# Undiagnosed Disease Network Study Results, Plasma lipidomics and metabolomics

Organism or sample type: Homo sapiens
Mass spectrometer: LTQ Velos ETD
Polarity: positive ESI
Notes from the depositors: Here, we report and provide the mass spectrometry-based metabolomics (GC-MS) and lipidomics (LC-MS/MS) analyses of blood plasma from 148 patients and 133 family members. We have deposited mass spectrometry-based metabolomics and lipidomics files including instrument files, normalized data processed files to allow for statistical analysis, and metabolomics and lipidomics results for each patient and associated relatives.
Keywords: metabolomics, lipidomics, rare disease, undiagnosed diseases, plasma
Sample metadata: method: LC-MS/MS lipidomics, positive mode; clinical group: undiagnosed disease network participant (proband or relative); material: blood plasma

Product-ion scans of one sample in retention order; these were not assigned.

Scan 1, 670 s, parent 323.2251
169.2040(6%)|171.1770(16%)|175.1102(6%)|179.1407(8%)
209.0943(5%)|236.2165(7%)|265.1635(11%)|277.2896(10%)
280.2931(6%)|281.3395(9%)|287.1631(8%)|295.2674(13%)
305.2045(100%)|306.2316(11%)

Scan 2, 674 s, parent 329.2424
175.0675(15%)|183.1986(16%)|197.2012(18%)|237.2386(22%)
246.9693(48%)|251.0839(33%)|252.9978(42%)|255.1946(23%)
268.3378(42%)|269.1819(17%)|270.0754(24%)|283.2777(14%)
287.1290(16%)|311.2284(100%)

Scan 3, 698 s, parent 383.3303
157.0909(17%)|213.1887(7%)|225.2319(8%)|227.2205(7%)
239.2111(13%)|247.1751(12%)|253.1806(11%)|257.1540(8%)
285.2911(7%)|301.1453(10%)|323.1349(19%)|337.2920(6%)
365.2508(100%)|366.2785(10%)

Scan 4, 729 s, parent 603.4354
184.0442(1%)|267.0847(2%)|322.3759(2%)|323.1235(13%)
324.1473(16%)|325.1454(14%)|326.2156(1%)|518.1455(1%)
521.1658(1%)|545.2848(2%)|584.5503(1%)|585.5786(3%)
586.4631(1%)|603.4270(100%)

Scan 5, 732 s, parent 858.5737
580.4318(17%)|738.4774(17%)|773.2061(100%)|775.4399(14%)
776.4366(52%)|777.4554(76%)|796.4091(13%)|798.4478(54%)
799.5569(23%)|800.5864(27%)|802.4169(30%)|813.7509(17%)
815.1600(32%)|840.3956(50%)

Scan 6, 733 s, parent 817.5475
219.1894(8%)|576.2387(73%)|632.2484(100%)|688.3358(22%)
732.3681(5%)|759.4424(4%)

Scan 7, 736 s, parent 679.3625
291.2213(20%)|442.8548(39%)|573.4447(13%)|593.7533(18%)
594.3886(15%)|597.2186(37%)|617.7899(12%)|619.4106(100%)
620.6367(18%)|621.4174(36%)|623.4804(14%)|635.1831(16%)
661.3171(47%)|662.3460(28%)

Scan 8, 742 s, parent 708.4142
128.9531(5%)|271.2020(3%)|277.2166(3%)|279.1120(6%)
335.1752(4%)|395.4341(3%)|433.1543(6%)|453.1234(4%)
509.1854(29%)|565.2545(7%)|621.3105(100%)|623.4013(17%)
625.4174(9%)|626.4206(19%)

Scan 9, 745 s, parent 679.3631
395.3116(14%)|503.7640(12%)|555.3093(17%)|594.1057(22%)
595.1548(13%)|597.0660(47%)|603.3810(19%)|605.3158(15%)
618.8710(22%)|619.5419(76%)|621.4134(55%)|660.8741(29%)
661.5732(28%)|662.4201(100%)

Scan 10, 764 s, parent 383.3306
157.0697(8%)|163.1665(4%)|211.1568(5%)|225.2827(3%)
247.2353(8%)|253.2545(3%)|299.0956(5%)|323.1445(12%)
324.1646(4%)|325.1665(4%)|347.3541(4%)|365.3040(61%)
366.2509(9%)|383.3277(100%)

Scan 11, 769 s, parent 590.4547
184.0977(13%)|505.1352(21%)|505.9349(11%)|508.7546(13%)
513.5384(8%)|530.1014(9%)|531.0853(8%)|532.2222(15%)
533.0487(10%)|554.5226(6%)|572.4496(100%)|573.4144(73%)
580.9471(7%)|582.0859(11%)

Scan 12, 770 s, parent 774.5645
184.0354(100%)|185.0549(4%)|556.2983(3%)|612.4505(3%)
689.1343(6%)|690.0737(5%)|693.2577(9%)|714.1762(5%)
715.7217(6%)|716.7561(4%)|734.4258(4%)|738.8251(4%)
756.5895(25%)|757.5482(7%)

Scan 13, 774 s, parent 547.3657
393.3040(25%)|419.3061(6%)|431.4593(13%)|462.1462(8%)
462.8261(19%)|464.9645(17%)|473.3145(7%)|486.8970(14%)
488.7422(18%)|497.5998(8%)|511.4241(8%)|528.7175(25%)
529.4701(100%)|530.5362(33%)

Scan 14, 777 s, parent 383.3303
107.0893(8%)|157.0951(11%)|163.1962(8%)|175.1625(10%)
213.0125(9%)|215.2108(7%)|253.2281(15%)|271.2630(7%)
285.2175(8%)|297.9502(8%)|323.1037(13%)|347.4001(7%)
365.2692(100%)|366.2592(8%)

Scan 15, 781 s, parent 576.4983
279.2424(44%)|295.3104(3%)|491.1745(4%)|495.1270(3%)
518.3742(3%)|523.6328(2%)|541.5842(4%)|557.8619(2%)
558.6749(15%)|559.5175(100%)|560.4432(2%)

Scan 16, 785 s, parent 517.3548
381.1669(6%)|403.3266(7%)|432.0652(11%)|433.0323(11%)
443.3557(6%)|449.4253(14%)|457.1844(15%)|459.1363(12%)
467.3724(16%)|472.9869(6%)|475.1463(7%)|481.4908(7%)
485.3295(11%)|499.5074(100%)

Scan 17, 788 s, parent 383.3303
157.0880(13%)|163.1095(8%)|247.1367(10%)|253.1610(7%)
257.1855(9%)|271.2675(13%)|285.2363(8%)|297.6984(5%)
298.9336(11%)|301.0948(15%)|323.1437(10%)|325.1316(9%)
365.2523(100%)|366.3668(7%)

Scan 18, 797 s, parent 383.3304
81.0844(6%)|147.1493(9%)|157.1732(11%)|159.1918(10%)
247.2262(19%)|257.2740(9%)|261.2331(6%)|271.1899(6%)
299.0150(12%)|301.2283(14%)|323.1042(13%)|325.2770(12%)
365.3512(100%)|366.3859(12%)

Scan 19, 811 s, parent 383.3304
81.0693(7%)|157.1924(10%)|197.1611(6%)|247.3057(20%)
253.1751(11%)|296.3315(6%)|299.0912(8%)|303.2956(7%)
323.2149(17%)|325.0455(10%)|327.3101(6%)|355.3335(9%)
365.3554(100%)|366.4500(14%)

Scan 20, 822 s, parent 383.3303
163.1652(11%)|197.1067(6%)|225.2290(7%)|239.2227(7%)
247.3025(13%)|253.1989(16%)|271.2832(6%)|298.7404(6%)
301.0552(6%)|323.1768(15%)|324.1021(6%)|325.2766(8%)
365.3304(100%)|366.2902(7%)

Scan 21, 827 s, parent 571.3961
225.2537(2%)|272.2462(5%)|413.2883(2%)|486.1005(4%)
487.1835(4%)|511.0263(2%)|512.1318(2%)|513.0909(2%)
535.5344(3%)|539.4188(2%)|553.0720(2%)|554.2239(7%)
563.1502(6%)|571.3956(100%)

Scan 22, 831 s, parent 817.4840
265.0093(3%)|283.0161(100%)|535.5273(30%)|557.5051(28%)
575.5228(5%)

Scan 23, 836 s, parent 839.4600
286.9915(100%)|569.2173(4%)|696.5521(3%)|720.6917(7%)
780.6364(3%)|821.5936(3%)

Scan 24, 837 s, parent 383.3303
107.0515(6%)|135.1116(9%)|157.1410(23%)|171.1098(9%)
219.1898(7%)|225.2065(7%)|247.2792(21%)|253.2567(14%)
271.2158(10%)|291.2612(9%)|301.0586(11%)|323.0423(16%)
365.2726(100%)|366.2497(11%)

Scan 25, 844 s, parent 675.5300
184.0733(100%)|185.0769(30%)|186.0777(13%)

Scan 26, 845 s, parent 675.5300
184.0119(100%)|185.0262(38%)|186.0275(16%)|338.2805(10%)
657.5307(16%)

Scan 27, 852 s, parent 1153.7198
882.3893(79%)|994.2921(33%)|1058.2112(32%)|1066.8849(31%)
1068.3378(100%)|1071.1801(92%)|1072.2219(30%)|1073.7642(40%)
1093.4948(57%)|1096.4504(30%)|1111.0605(33%)|1122.4971(32%)
1135.7579(70%)|1137.5031(40%)

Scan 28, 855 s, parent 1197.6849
132.9873(5%)|226.0686(3%)|336.0667(100%)|704.5431(4%)
744.5334(3%)|884.6057(51%)|1179.6707(10%)|1197.6820(12%)

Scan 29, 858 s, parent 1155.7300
335.2681(72%)|485.3944(56%)|723.4312(43%)|868.2891(52%)
869.2601(40%)|958.4319(52%)|988.3887(42%)|1013.1185(95%)
1051.3767(41%)|1074.4174(100%)|1097.5311(46%)|1098.3065(94%)
1125.8151(39%)|1134.1978(63%)

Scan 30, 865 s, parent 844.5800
626.2754(30%)|644.1320(23%)|655.4669(21%)|709.0512(32%)
746.8821(25%)|759.6829(100%)|761.0161(32%)|784.8722(36%)
785.6741(37%)|786.7837(46%)|788.7078(44%)|816.6439(20%)
826.7214(24%)|844.5793(56%)

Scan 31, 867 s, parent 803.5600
184.0732(22%)|185.0774(2%)|219.1743(100%)|220.1777(80%)
221.1806(16%)

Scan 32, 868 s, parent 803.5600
203.1477(6%)|204.1165(5%)|219.1576(100%)|220.1471(78%)
221.1319(21%)|505.1867(3%)|562.1561(3%)|729.5350(4%)
730.5120(10%)|784.4308(2%)|786.3440(63%)

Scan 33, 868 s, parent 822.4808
386.1091(4%)|548.3320(6%)|604.2949(65%)|609.9739(2%)
737.1403(9%)|740.3751(3%)|741.0264(2%)|762.3754(4%)
763.5709(8%)|766.4230(100%)

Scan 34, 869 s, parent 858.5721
422.1299(24%)|599.6283(23%)|640.4452(91%)|673.6988(26%)
773.2069(70%)|774.0195(28%)|776.5110(24%)|782.4998(21%)
798.4754(43%)|799.6731(73%)|800.4615(30%)|822.6483(42%)
840.5664(62%)|858.5609(100%)

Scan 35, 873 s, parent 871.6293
219.1575(14%)|263.3154(20%)|529.6339(15%)|547.6268(25%)
654.3137(13%)|786.2867(100%)|787.1652(36%)|789.4926(45%)
811.5920(41%)|812.7673(30%)|813.7096(33%)|827.6990(17%)
844.6190(14%)|853.4932(12%)

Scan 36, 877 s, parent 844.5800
264.2601(46%)|408.3749(25%)|502.5828(49%)|520.6262(62%)
672.6213(28%)|720.8041(47%)|724.6893(29%)|759.3207(57%)
760.1403(25%)|762.2252(40%)|763.2596(33%)|785.5526(100%)
786.5090(76%)|826.4799(45%)

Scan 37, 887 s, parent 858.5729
534.4413(7%)|675.5810(12%)|755.4276(9%)|773.2776(55%)
774.4049(10%)|776.7144(12%)|777.3353(13%)|798.6028(30%)
799.6309(34%)|800.5367(100%)|801.4460(9%)|814.1666(11%)
826.6561(13%)|840.8343(17%)

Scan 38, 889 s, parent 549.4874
121.0763(5%)|135.1012(7%)|137.0768(5%)|219.2305(7%)
237.1675(49%)|239.1748(19%)|293.2391(10%)|377.3705(5%)
394.3876(6%)|395.3814(27%)|475.4352(12%)|531.3491(100%)
532.3915(8%)|549.4811(95%)

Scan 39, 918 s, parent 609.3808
184.0667(39%)|475.2972(17%)|503.0588(12%)|522.6949(10%)
524.0538(10%)|527.1584(19%)|535.2565(11%)|549.1106(18%)
550.0719(11%)|551.2431(27%)|552.0118(9%)|590.5402(39%)
591.4868(100%)|592.4769(27%)

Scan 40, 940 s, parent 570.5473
121.1297(4%)|123.0756(6%)|135.0498(8%)|137.1571(5%)
149.0924(5%)|151.1257(3%)|158.1307(5%)|225.1628(45%)
254.2502(20%)|271.2994(6%)|272.2870(100%)|328.2986(16%)
496.5244(14%)|514.5760(3%)

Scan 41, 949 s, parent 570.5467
121.0544(4%)|123.0675(4%)|135.0776(10%)|137.1030(4%)
149.0971(6%)|153.1581(3%)|207.2008(5%)|225.1508(49%)
254.2628(28%)|271.2390(6%)|272.2824(100%)|328.3993(18%)
496.5077(9%)|514.5126(4%)

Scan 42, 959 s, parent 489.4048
328.2018(3%)|377.2588(2%)|404.7974(2%)|429.3665(2%)
431.3133(100%)|447.4509(16%)|449.3435(2%)|471.4795(7%)
472.3709(6%)|480.8186(5%)

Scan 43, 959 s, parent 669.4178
308.1697(52%)|309.1364(13%)|311.3617(16%)|361.2248(17%)
362.2147(18%)|538.4521(10%)|545.5873(18%)|584.3360(18%)
609.6389(12%)|610.3701(14%)|611.4752(82%)|651.5255(100%)
652.5841(19%)|656.4432(12%)

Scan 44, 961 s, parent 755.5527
124.9998(3%)|184.0733(100%)|185.0769(12%)|514.4590(17%)
570.5466(6%)|638.4514(16%)|697.5259(3%)

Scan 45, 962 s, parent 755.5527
183.9902(21%)|184.9885(3%)|570.5267(100%)|697.5192(40%)

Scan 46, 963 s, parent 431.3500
150.8655(6%)|165.0481(33%)|166.0508(24%)|167.0277(100%)
181.0461(8%)|193.0779(8%)|205.1399(7%)|207.0699(23%)
221.1386(13%)|231.1153(6%)|235.1265(7%)|291.1780(8%)
403.3542(35%)|413.3203(68%)

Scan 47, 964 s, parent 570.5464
135.0208(9%)|137.0723(4%)|149.1263(5%)|153.1444(4%)
158.1763(4%)|163.1030(4%)|207.2024(5%)|225.1206(52%)
254.2266(20%)|271.3010(7%)|272.2207(100%)|328.2779(14%)
496.4732(16%)|514.4344(4%)

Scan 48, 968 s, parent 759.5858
184.0718(100%)|185.1181(49%)|430.3140(27%)|475.7760(21%)
570.6342(46%)|572.7458(33%)|574.5568(34%)|594.7150(25%)
612.2120(36%)|619.8502(36%)|699.5726(38%)|700.5409(47%)
741.5303(51%)|742.5203(32%)

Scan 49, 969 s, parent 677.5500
184.0734(100%)|185.0771(29%)|186.0778(13%)

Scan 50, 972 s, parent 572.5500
135.0435(11%)|136.0491(6%)|137.1236(6%)|149.0759(7%)
225.1747(46%)|226.1477(44%)|254.2474(16%)|255.2685(21%)
272.2473(86%)|273.2517(100%)|274.2398(13%)|328.2749(11%)
329.2809(18%)|497.4731(18%)

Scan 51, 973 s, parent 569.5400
121.0463(5%)|123.0427(4%)|135.0575(9%)|137.0568(5%)
149.0862(6%)|151.0895(4%)|158.1283(3%)|207.1441(5%)
225.1197(47%)|254.2222(23%)|271.3100(4%)|272.2275(100%)
328.2704(15%)|496.4848(13%)

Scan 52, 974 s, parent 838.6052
457.2756(3%)|504.3725(3%)|549.1326(4%)|652.6194(5%)
653.6890(15%)|697.6719(3%)|698.6246(8%)|756.7453(8%)
779.4382(14%)|780.5802(56%)|802.5242(100%)|803.5833(8%)
806.6120(12%)|820.7352(6%)

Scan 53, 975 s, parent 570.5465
123.0878(4%)|135.0824(11%)|137.0813(5%)|149.1349(6%)
153.0799(2%)|225.1885(49%)|254.2805(20%)|255.2775(5%)
272.3186(100%)|273.3096(23%)|328.3312(16%)|329.3565(5%)
496.5163(11%)|497.5684(5%)

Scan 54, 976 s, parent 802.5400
146.9819(45%)|184.0733(10%)|465.2378(3%)|597.4883(25%)
619.4698(100%)|743.4625(39%)|802.5369(19%)

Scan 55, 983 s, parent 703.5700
183.9973(100%)|184.9992(29%)|186.0368(10%)|684.5554(5%)
685.6169(11%)

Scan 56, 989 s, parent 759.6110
184.0259(26%)|503.1859(10%)|576.5010(23%)|621.1559(22%)
664.4474(8%)|699.8239(7%)|700.4554(100%)|701.5067(24%)
715.6429(19%)|723.5952(10%)|724.5670(10%)|730.9212(15%)
741.4923(16%)|742.3031(7%)

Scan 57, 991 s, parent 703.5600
184.0458(100%)|185.0645(29%)|186.0843(13%)|685.5894(16%)

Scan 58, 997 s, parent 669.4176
302.1852(7%)|312.3610(7%)|332.8441(5%)|491.2572(6%)
545.6109(7%)|571.1234(9%)|571.7811(5%)|593.4912(5%)
595.1834(7%)|609.2477(4%)|611.4977(100%)|626.2614(5%)
651.2722(5%)|658.9409(6%)

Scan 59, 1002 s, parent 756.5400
184.0002(100%)|184.9931(27%)|186.0358(10%)|570.5458(2%)
571.5588(14%)|615.5587(4%)|697.5054(2%)

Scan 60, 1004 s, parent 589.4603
177.2134(4%)|206.2624(3%)|313.3790(3%)|319.1794(6%)
415.4637(3%)|421.1900(3%)|504.2486(5%)|529.6635(4%)
531.3676(100%)|553.7596(4%)|557.7824(3%)|570.6835(3%)
571.5316(19%)|572.6697(7%)

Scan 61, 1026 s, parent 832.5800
184.0507(100%)|185.0524(27%)|186.0359(8%)|470.2767(5%)
607.5477(3%)|647.5305(4%)|745.5847(2%)|750.6390(19%)
773.6528(3%)

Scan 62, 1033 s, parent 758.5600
184.0119(100%)|185.0083(28%)|186.0092(10%)

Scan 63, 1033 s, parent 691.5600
124.9998(2%)|184.0733(100%)|185.0770(28%)|186.0778(12%)

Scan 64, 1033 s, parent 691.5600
184.0281(100%)|185.0224(31%)|186.0518(14%)|672.6097(3%)
673.5350(14%)

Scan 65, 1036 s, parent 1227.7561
520.5823(29%)|538.2948(55%)|581.5214(11%)|808.6177(3%)
818.9279(22%)|1006.7053(59%)|1024.5519(100%)|1065.8881(8%)
1069.7593(9%)|1171.4633(29%)|1210.0339(40%)|1210.8345(10%)
1219.3680(41%)

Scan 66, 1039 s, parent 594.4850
184.1006(50%)|281.1897(6%)|288.1932(5%)|326.3142(4%)
400.8373(8%)|508.8496(4%)|517.4066(34%)|535.4008(44%)
549.2522(3%)|576.3738(98%)|577.5324(10%)|585.3857(7%)
586.0402(6%)|594.4778(100%)

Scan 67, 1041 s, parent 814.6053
146.9817(56%)|153.9595(7%)|184.0732(93%)|274.1561(7%)
275.7041(7%)|359.7365(7%)|476.4792(8%)|491.5967(7%)
609.4844(18%)|616.2363(7%)|627.5521(7%)|631.4695(100%)
697.9132(7%)|755.4546(15%)

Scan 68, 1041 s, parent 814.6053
628.6810(3%)|629.5919(13%)|631.5157(2%)|755.5541(25%)
756.5953(100%)

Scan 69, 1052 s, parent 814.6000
627.5698(12%)|628.5903(19%)|629.5505(100%)|756.5694(12%)

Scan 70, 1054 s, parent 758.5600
184.0354(100%)|185.0260(28%)|186.0371(11%)

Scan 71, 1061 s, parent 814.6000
627.5518(11%)|628.5785(17%)|629.5322(100%)|673.4642(8%)
756.5512(73%)

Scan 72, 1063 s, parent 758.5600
184.0160(100%)|185.0255(32%)|186.0438(12%)

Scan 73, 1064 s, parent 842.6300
744.5351(2%)|783.6572(16%)|784.5586(100%)|804.5568(49%)
805.6873(10%)

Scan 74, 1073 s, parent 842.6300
464.4142(10%)|518.4102(12%)|600.3629(15%)|757.1469(5%)
757.8183(5%)|771.6111(9%)|781.4670(5%)|782.7129(6%)
783.6740(24%)|784.6949(53%)|804.6166(100%)|805.6660(36%)
806.7212(9%)|824.9824(7%)

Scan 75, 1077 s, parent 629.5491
145.0515(9%)|163.0968(12%)|175.1010(8%)|177.1075(6%)
189.0820(8%)|201.1597(6%)|267.2047(15%)|271.1739(18%)
289.1941(23%)|327.2939(10%)|341.2231(22%)|345.2542(89%)
555.4727(12%)|629.5448(100%)

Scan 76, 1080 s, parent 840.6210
184.0862(8%)|544.3983(4%)|567.1630(3%)|612.5148(4%)
653.6292(6%)|654.6497(4%)|655.6851(64%)|780.7679(13%)
781.6269(15%)|782.6490(100%)|797.5275(7%)|808.6542(11%)
811.0514(8%)|822.5187(8%)

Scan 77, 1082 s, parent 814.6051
91.0539(4%)|95.0852(5%)|109.1010(4%)|119.0860(5%)
121.1009(4%)|124.9998(3%)|133.1026(4%)|184.0734(100%)
204.1800(4%)|341.3043(14%)|342.3082(15%)|343.3109(7%)
629.5428(24%)|673.5206(4%)

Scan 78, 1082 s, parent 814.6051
627.5544(6%)|628.5709(10%)|629.5837(59%)|673.5606(7%)
756.5920(100%)

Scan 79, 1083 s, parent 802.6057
146.9817(20%)|184.0733(100%)|185.0780(6%)|236.9771(6%)
291.9142(6%)|354.1702(6%)|444.2175(10%)|445.2291(7%)
452.8952(6%)|597.4850(9%)|619.4689(42%)|681.7357(6%)
720.4536(17%)|743.4122(6%)

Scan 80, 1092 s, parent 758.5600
184.0736(100%)|185.0422(30%)|186.0317(11%)|634.5776(6%)
699.6588(3%)|758.5590(10%)

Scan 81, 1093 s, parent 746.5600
183.9680(100%)|184.9967(28%)|185.9984(12%)|339.2095(3%)
362.2292(18%)|385.2213(6%)|605.4509(3%)|621.6663(6%)
622.4368(61%)|686.5840(2%)|687.4763(3%)|728.5759(6%)

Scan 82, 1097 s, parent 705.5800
124.9997(2%)|184.0733(100%)|185.0770(25%)|186.0777(10%)

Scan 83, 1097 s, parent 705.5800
184.0334(100%)|185.0203(26%)|186.0247(10%)|686.6163(4%)
687.6053(11%)

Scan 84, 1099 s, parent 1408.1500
685.5719(2%)|686.6849(3%)|703.6766(94%)|704.6212(100%)
705.5975(20%)|717.6527(4%)|718.6423(4%)|886.7079(59%)
887.6877(85%)|888.6747(20%)

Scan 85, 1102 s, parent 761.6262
184.0903(33%)|462.7814(10%)|478.3502(7%)|504.2548(6%)
520.4146(21%)|521.3666(12%)|611.1727(10%)|622.1663(12%)
634.2389(23%)|638.7048(8%)|703.5291(100%)|732.4769(14%)
733.1032(7%)|743.7936(15%)

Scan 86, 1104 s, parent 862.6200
520.4793(44%)|538.4465(12%)|682.6079(2%)|700.5111(2%)
844.6007(100%)

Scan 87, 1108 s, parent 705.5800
124.9998(4%)|184.0732(100%)|185.0769(27%)|186.0777(11%)

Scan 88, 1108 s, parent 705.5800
184.0696(100%)|185.0832(32%)|186.0948(12%)|686.7181(2%)
687.6132(14%)

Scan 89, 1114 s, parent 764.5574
184.0125(100%)|262.2990(6%)|480.3973(2%)|524.2749(10%)
584.6064(11%)|586.6997(2%)|602.5527(4%)|623.5040(15%)
703.5435(4%)|704.5882(14%)|705.6302(7%)

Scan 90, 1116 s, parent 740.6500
184.0023(100%)|185.0335(25%)|186.0238(10%)|599.5618(3%)
710.7955(4%)|722.6495(14%)

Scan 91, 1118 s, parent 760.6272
146.9818(10%)|184.0733(14%)|185.0770(3%)|537.5703(2%)
555.5811(2%)|577.5632(100%)|701.5554(49%)|760.6298(4%)
